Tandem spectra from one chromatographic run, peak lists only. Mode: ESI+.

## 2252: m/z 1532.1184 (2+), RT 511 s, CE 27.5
tall [40-100%]: 725.559 667.489 666.485 645.487 542.492
medium [10-40%]: 829.556 828.554 770.483 769.480 726.563 646.491 543.496
short [0-10%]: 667.376 624.509 623.511 543.577 542.406

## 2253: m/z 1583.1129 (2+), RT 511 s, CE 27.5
tall [40-100%]: 828.553 769.480 666.486 645.487 542.493
medium [10-40%]: 829.561 725.559 667.494 646.491 623.506
short [0-10%]: 2279.680 1475.087 770.486 726.563 666.597 595.479 543.495 513.240

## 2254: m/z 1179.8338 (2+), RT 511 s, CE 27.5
tall [40-100%]: 828.554 769.480 666.485 645.487 542.492
medium [10-40%]: 829.564 770.484 725.559 667.487 646.488 623.507 543.495
short [0-10%]: 2175.557 2067.831 1469.886 726.571 645.330 198.091

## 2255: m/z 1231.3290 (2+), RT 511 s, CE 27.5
tall [40-100%]: 769.480 645.487
medium [10-40%]: 829.554 828.555 770.485 646.491 623.503
short [0-10%]: 828.711 624.507 513.240 508.633 198.089

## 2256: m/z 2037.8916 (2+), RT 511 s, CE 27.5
tall [40-100%]: 828.552 769.480 645.488
medium [10-40%]: 829.561 770.480 646.489
short [0-10%]: 2992.462 2033.140 1956.076 983.739 757.293 725.551 671.505 666.488 623.505 489.927 470.615 322.522

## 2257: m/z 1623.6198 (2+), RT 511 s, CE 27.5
tall [40-100%]: 828.549 769.482 646.489 645.487
medium [10-40%]: 2477.866 1940.681 829.557 806.567 770.486 666.488 621.496 550.331 542.495 478.336
short [0-10%]: 844.888 804.558 795.492 623.507

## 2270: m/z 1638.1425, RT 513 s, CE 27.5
tall [40-100%]: 184.074
short [0-10%]: 832.591 806.572 125.000

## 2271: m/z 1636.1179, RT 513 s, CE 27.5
tall [40-100%]: 646.491 645.487
medium [10-40%]: 829.555 828.551 771.484 770.483 769.482 647.496 623.510 198.090 184.074 146.982
short [0-10%]: 830.566 671.506 625.513 624.506 621.484 513.241

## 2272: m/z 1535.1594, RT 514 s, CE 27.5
tall [40-100%]: 184.074
medium [10-40%]: 146.982
short [0-10%]: 829.548 770.478 769.478 729.523 669.451 646.490 645.486 546.454 545.451 542.491 523.473 198.090 125.000

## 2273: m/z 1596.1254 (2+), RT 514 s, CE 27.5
tall [40-100%]: 828.551 769.479 725.560 666.485 645.488 542.494
medium [10-40%]: 855.574 854.572 829.563 795.500 770.491 726.565 671.497 667.492 646.496
short [0-10%]: 1117.856 898.851 672.502

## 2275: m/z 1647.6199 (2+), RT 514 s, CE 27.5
tall [40-100%]: 828.553 769.479 671.506 645.487
medium [10-40%]: 854.572 795.497 646.491 623.508
short [0-10%]: 1257.621 855.576 829.552 770.485 701.556 672.511 306.003 301.849 272.906 244.615

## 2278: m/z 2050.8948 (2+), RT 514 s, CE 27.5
tall [40-100%]: 828.551 769.479 645.488
medium [10-40%]: 2961.092 1771.767 855.567 854.569 829.561 795.497 770.488 725.559 672.505 671.506 647.936 646.494 623.500 453.690 302.872

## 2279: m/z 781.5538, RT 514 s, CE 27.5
tall [40-100%]: 184.074
medium [10-40%]: 185.077 91.951
short [0-10%]: 511.211 212.106 86.097 60.081

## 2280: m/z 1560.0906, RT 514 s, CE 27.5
tall [40-100%]: 671.508 645.493 545.455 542.495 146.982
medium [10-40%]: 1044.713 997.095 892.716 854.575 795.498 769.480 754.531 728.529 668.494 667.490 666.486 543.496 184.073

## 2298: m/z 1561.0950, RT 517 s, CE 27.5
tall [40-100%]: 671.509 645.487 184.074 146.982
medium [10-40%]: 841.657 829.552 795.501 770.498 769.487 729.532 696.466 672.511 646.493 577.573 572.479 571.475 545.456 524.486

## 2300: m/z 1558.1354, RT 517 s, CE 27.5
tall [40-100%]: 672.507 671.506 667.489 666.484 543.496 542.492
medium [10-40%]: 946.039 887.391 795.499 725.562 701.560 577.566 408.859 400.650 184.074 146.982
short [0-10%]: 347.887 271.616

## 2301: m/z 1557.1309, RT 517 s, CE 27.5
tall [40-100%]: 671.505 666.488 542.491
medium [10-40%]: 1307.857 1272.841 1111.173 854.572 795.500 725.561 701.562 648.105 645.489 184.074 146.982
short [0-10%]: 649.531 568.510 345.682 240.019

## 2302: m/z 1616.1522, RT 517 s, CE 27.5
tall [40-100%]: 184.074
medium [10-40%]: 185.077
short [0-10%]: 960.273 868.224 830.110 645.493 577.568 557.770 542.493 358.157 355.840 231.200 224.607 186.079 146.981 125.000

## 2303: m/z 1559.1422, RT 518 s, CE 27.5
tall [40-100%]: 701.550 672.509 671.502 667.490 666.483 577.562 543.495 542.492 146.982
medium [10-40%]: 1388.549 795.495 673.511 668.495 645.487 571.476 561.553 340.545 184.074

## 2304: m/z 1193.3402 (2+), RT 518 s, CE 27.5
tall [40-100%]: 725.561 671.505 666.486 645.488 542.492
medium [10-40%]: 1086.755 854.565 795.497 769.484 744.035 701.561 577.570 572.879 549.983 543.492 519.200 401.914 232.854

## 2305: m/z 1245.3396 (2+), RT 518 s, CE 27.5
tall [40-100%]: 769.484 671.501 646.491 645.488
medium [10-40%]: 855.577 854.576 829.564 828.553 796.494 795.500 771.480 770.482 701.561 672.508 577.568
short [0-10%]: 1983.178 760.633 542.496

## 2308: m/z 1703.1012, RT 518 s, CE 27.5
tall [40-100%]: 646.494 645.487
medium [10-40%]: 828.547 769.480 701.562 672.284 671.502 645.314 409.786 401.480 273.399 254.919 253.381 250.985 241.818 224.972 192.397 146.982

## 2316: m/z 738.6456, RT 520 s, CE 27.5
tall [40-100%]: 184.074
short [0-10%]: 86.097

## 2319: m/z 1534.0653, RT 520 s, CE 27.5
tall [40-100%]: 728.521 645.492 545.454 184.074 146.982
medium [10-40%]: 1290.368 1004.300 828.555 769.470 645.590 577.560 543.491 542.491 524.388 523.472 485.555 352.831 274.538

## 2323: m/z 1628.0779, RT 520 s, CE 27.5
tall [40-100%]: 769.482 701.559 695.471 645.491 184.074 146.982
medium [10-40%]: 919.736 671.513 577.564 571.465 370.444 357.864 342.896 261.852 202.681 170.746 113.313 112.234

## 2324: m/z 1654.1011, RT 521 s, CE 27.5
tall [40-100%]: 854.569 671.510 585.810 146.982
medium [10-40%]: 553.129 288.665 264.906 259.220

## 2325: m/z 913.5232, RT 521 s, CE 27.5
tall [40-100%]: 645.486 146.982 91.955 91.948
medium [10-40%]: 769.478 444.422 348.829 190.103 140.010 86.097

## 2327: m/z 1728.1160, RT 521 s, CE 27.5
tall [40-100%]: 671.503 437.153 341.388 169.937 147.077 146.982 139.035
medium [10-40%]: 179.217 153.625 132.356 131.882 127.274

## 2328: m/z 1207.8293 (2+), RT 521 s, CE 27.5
tall [40-100%]: 795.498 754.538 671.504 645.488 571.472
medium [10-40%]: 1826.968 1278.312 854.574 828.552 770.495 769.486 729.346 701.561 695.465 672.511 549.492 354.785 263.134

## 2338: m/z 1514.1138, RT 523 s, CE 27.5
tall [40-100%]: 184.074
short [0-10%]: 198.089 146.982 125.000

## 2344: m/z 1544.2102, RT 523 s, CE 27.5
tall [40-100%]: 184.074
medium [10-40%]: 1160.573 754.542 702.563 621.489 578.571 577.571 571.471 146.982
short [0-10%]: 857.360 695.471 549.249 401.745 193.011 178.526 150.145 149.912 140.012

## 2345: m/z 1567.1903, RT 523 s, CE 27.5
tall [40-100%]: 184.074
medium [10-40%]: 577.568 185.077 146.982
short [0-10%]: 1008.545 924.588 702.556 701.563 690.824 646.486 645.494 578.570 571.470 547.812 538.932 523.468 198.089 125.000

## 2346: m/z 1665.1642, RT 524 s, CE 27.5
tall [40-100%]: 184.074
medium [10-40%]: 1417.505 1386.475 457.619 391.603 328.105
short [0-10%]: 561.072 232.343 194.514 194.117 146.982

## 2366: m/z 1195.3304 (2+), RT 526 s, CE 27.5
tall [40-100%]: 804.554 745.481 621.487
medium [10-40%]: 805.559 746.482 622.491
short [0-10%]: 600.513 599.504 489.241 313.274 198.089

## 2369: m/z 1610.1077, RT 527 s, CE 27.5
tall [40-100%]: 645.490 621.486 184.074 146.982
medium [10-40%]: 914.940 828.547 804.557 745.486 622.490 372.866 179.871
short [0-10%]: 138.720 118.095

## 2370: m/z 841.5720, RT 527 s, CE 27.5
tall [40-100%]: 184.074 91.952
medium [10-40%]: 585.175 533.744 466.193 251.032 104.847

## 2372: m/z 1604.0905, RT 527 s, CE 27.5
tall [40-100%]: 621.484 184.074
medium [10-40%]: 1540.610 1230.530 653.031 552.479 526.331 508.923 277.301 169.550

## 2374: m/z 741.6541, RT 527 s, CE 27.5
tall [40-100%]: 184.074
medium [10-40%]: 186.078 185.078
short [0-10%]: 693.392 466.296 270.176 128.897 91.954 86.097 74.064

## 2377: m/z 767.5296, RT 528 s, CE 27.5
tall [40-100%]: 184.074
medium [10-40%]: 185.077
short [0-10%]: 626.515 614.330 578.255 134.960 109.882 91.949 86.097 67.054

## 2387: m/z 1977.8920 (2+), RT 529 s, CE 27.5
tall [40-100%]: 804.554 745.480 621.487
medium [10-40%]: 805.558 746.484 622.491
short [0-10%]: 1587.129 1586.107 796.589 599.504 489.238 313.274

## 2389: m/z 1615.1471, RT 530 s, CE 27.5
tall [40-100%]: 184.074
short [0-10%]: 185.078 125.000

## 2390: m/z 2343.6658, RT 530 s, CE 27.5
tall [40-100%]: 804.552 745.480 621.488 184.074
medium [10-40%]: 754.538 746.485 622.490 198.089
short [0-10%]: 1060.134 1028.963 805.562 695.469 599.508 571.473 489.241 313.274 292.772 185.078

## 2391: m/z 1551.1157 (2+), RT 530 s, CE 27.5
tall [40-100%]: 804.554 621.489
medium [10-40%]: 2222.165 809.048 806.558 805.555 782.576 774.382 754.542 746.486 745.485 695.467 622.492 571.471 526.333 478.328
short [0-10%]: 657.585 324.694

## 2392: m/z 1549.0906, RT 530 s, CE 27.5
tall [40-100%]: 184.074
medium [10-40%]: 185.078
short [0-10%]: 1055.886 1046.975 622.491 621.490 186.078 125.000

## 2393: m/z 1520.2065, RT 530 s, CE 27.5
tall [40-100%]: 184.074
short [0-10%]: 1327.364 1295.235 1228.647 788.014 605.961 341.711 330.239 306.530 259.365 220.518 186.080 181.535 167.892 125.001 121.120 106.868

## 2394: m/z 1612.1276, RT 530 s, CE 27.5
tall [40-100%]: 745.483 647.501 621.487 146.982
medium [10-40%]: 1281.133 830.580 804.556 771.501 690.147 666.652 622.493 336.893 198.088 184.074
short [0-10%]: 448.630 198.289 187.799 178.131

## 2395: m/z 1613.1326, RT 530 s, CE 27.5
tall [40-100%]: 648.509 647.503 622.491 621.490 184.073 146.982
medium [10-40%]: 830.574 805.552 772.501 771.503 746.482 745.484 499.783 499.278 282.003 183.352
short [0-10%]: 165.033 134.015

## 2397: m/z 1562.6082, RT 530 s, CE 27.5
tall [40-100%]: 621.486 146.982
medium [10-40%]: 805.560 804.555 746.484 745.484 721.477 622.495 597.488 575.504 571.474 184.074
short [0-10%]: 1546.879 1093.083 780.554 695.467 489.237 459.607

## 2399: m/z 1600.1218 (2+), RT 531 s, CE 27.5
tall [40-100%]: 804.554 745.481 622.490 621.487
medium [10-40%]: 830.575 805.559 746.484 647.506
short [0-10%]: 796.965 771.497 705.126 684.590 648.510 599.511 551.051 383.212 367.002 357.728

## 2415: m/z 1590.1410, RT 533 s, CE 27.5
tall [40-100%]: 184.074
short [0-10%]: 808.585 782.573 125.000

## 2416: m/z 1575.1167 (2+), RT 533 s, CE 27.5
tall [40-100%]: 804.553 745.480 622.492 621.488
medium [10-40%]: 805.559 783.574 782.571 746.484 526.332
short [0-10%]: 1564.138 1184.846 796.583 747.485 623.494 599.507 527.335 478.331 313.274

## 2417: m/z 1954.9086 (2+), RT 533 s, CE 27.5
tall [40-100%]: 782.572
medium [10-40%]: 1565.118 1564.137 805.559 804.552 783.572 745.481 621.489
short [0-10%]: 3317.426 2275.540 1143.855 806.571 796.578 784.584 782.423 747.488 746.488 622.489

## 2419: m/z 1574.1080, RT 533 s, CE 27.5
tall [40-100%]: 184.074
medium [10-40%]: 621.492
short [0-10%]: 1396.315 1263.624 804.559 773.098 757.078 648.508 647.502 608.154 351.785 303.958 299.640 211.775 210.647 186.077 185.077 146.982

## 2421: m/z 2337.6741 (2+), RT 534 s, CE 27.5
tall [40-100%]: 804.558 782.569 745.482 621.490
medium [10-40%]: 4182.401 2858.036 2790.534 1419.523 1270.792 805.564 783.577 622.492 577.108

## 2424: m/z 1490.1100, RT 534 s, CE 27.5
tall [40-100%]: 184.074
short [0-10%]: 1463.423 1187.706 1097.117 997.203 600.321 591.236 447.944 300.839 156.811 143.050 114.901

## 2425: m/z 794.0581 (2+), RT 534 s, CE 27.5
tall [40-100%]: 184.074
short [0-10%]: 185.077 125.000

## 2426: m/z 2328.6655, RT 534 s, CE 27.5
tall [40-100%]: 184.074
medium [10-40%]: 804.553 745.484 621.486
short [0-10%]: 2081.079 1503.271 746.484 663.948 622.496 509.944 471.156 321.229 261.880 198.090 171.943

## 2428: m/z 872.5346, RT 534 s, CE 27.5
tall [40-100%]: 621.488 146.983
medium [10-40%]: 804.560 745.476 91.953 86.097
short [0-10%]: 472.167 113.052 84.890

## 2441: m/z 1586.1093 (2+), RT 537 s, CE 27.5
tall [40-100%]: 804.554 745.480 621.487
short [0-10%]: 599.507 313.274

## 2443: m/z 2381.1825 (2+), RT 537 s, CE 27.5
tall [40-100%]: 805.558 804.554 745.480 621.488
medium [10-40%]: 830.570 771.494 746.484 647.504 622.491
short [0-10%]: 1587.126 1586.104 831.576 806.553 772.496 747.491 648.505 623.492 599.509

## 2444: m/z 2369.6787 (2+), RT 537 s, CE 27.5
tall [40-100%]: 804.555 745.481 621.487
medium [10-40%]: 830.567 805.557 746.484 622.492
short [0-10%]: 1587.103 1586.105 831.578 806.562 796.587 782.576 780.557 771.498 747.484 647.504 599.506

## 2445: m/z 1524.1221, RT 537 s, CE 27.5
tall [40-100%]: 184.074
short [0-10%]: 185.078 125.000

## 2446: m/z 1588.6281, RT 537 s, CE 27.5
tall [40-100%]: 184.074
medium [10-40%]: 746.484 745.480 623.494 622.491 621.488 146.982
short [0-10%]: 806.568 805.559 804.556 782.576 771.504 747.484 647.503 526.333 313.274 198.090 125.000

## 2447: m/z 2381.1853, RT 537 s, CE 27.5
tall [40-100%]: 804.553 745.480 621.487 184.074
medium [10-40%]: 830.572 647.501 622.493 198.089
short [0-10%]: 1813.867 1231.482 805.563 771.501 746.485 648.505 599.511 489.236 321.068 319.879

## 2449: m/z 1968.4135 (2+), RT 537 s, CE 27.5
tall [40-100%]: 805.558 804.555 782.572 745.478 622.493 621.486
medium [10-40%]: 1564.140 831.579 830.570 808.594 806.560 783.573 780.558 771.498 746.481 647.503 623.495 597.491

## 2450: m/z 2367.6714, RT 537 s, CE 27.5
tall [40-100%]: 804.549 745.489 621.488 184.074
medium [10-40%]: 2246.971 1727.558 1452.034 1377.172 946.452 768.407 746.483 678.066 647.498 599.508 320.131 198.090
short [0-10%]: 405.244 389.202

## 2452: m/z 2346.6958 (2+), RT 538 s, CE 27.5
tall [40-100%]: 805.554 804.555 782.574 745.473 622.494 621.487
medium [10-40%]: 4197.000 1697.244 1376.344 831.568 783.575 781.568 780.558 755.546 754.535 746.476 722.492 647.504

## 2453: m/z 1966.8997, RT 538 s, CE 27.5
tall [40-100%]: 745.481 621.488 184.074
medium [10-40%]: 805.563 804.552 746.478 647.500 622.490 597.486 198.089 146.982
short [0-10%]: 830.576 782.575 771.505 721.478 648.509 623.500 508.357

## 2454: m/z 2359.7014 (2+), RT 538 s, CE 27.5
tall [40-100%]: 805.560 804.553 745.482 622.488 621.486
medium [10-40%]: 4620.371 831.577 830.571 808.593 806.561 782.567 780.559 771.495 746.488 721.479 647.505 623.495 599.499

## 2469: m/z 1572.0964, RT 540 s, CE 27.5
tall [40-100%]: 184.074
medium [10-40%]: 647.503 185.077
short [0-10%]: 623.940 597.495 454.552 362.947 362.224 320.930 238.849 219.729 180.694 172.908 162.493 151.219 146.982 125.000 123.179

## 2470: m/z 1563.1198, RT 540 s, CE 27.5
tall [40-100%]: 622.491 621.487 597.487 184.074 146.982
medium [10-40%]: 805.561 804.550 781.562 780.555 746.482 745.479 722.488 721.479 647.509 598.490 575.506 198.089
short [0-10%]: 576.513

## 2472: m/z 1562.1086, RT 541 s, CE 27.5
tall [40-100%]: 745.480 621.487 597.488 146.982
medium [10-40%]: 804.554 780.554 721.478 575.505 198.090
short [0-10%]: 1532.479 759.140 621.585 599.510 597.579 508.304 489.246 313.276 184.075

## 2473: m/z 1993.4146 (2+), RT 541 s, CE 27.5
tall [40-100%]: 831.579 830.565 780.552 771.493 721.484 647.502 597.486
medium [10-40%]: 3356.747 805.563 804.560 781.561 772.499 745.481 722.487 648.510 622.488 621.490 598.491

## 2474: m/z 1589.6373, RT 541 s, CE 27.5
tall [40-100%]: 184.074
medium [10-40%]: 648.507 647.503 597.486 146.982
short [0-10%]: 831.579 830.573 782.577 781.561 780.557 772.495 771.495 722.485 721.484 598.491 576.512 575.508 198.089

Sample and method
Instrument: Thermo Q Exactive Orbitrap
Sample: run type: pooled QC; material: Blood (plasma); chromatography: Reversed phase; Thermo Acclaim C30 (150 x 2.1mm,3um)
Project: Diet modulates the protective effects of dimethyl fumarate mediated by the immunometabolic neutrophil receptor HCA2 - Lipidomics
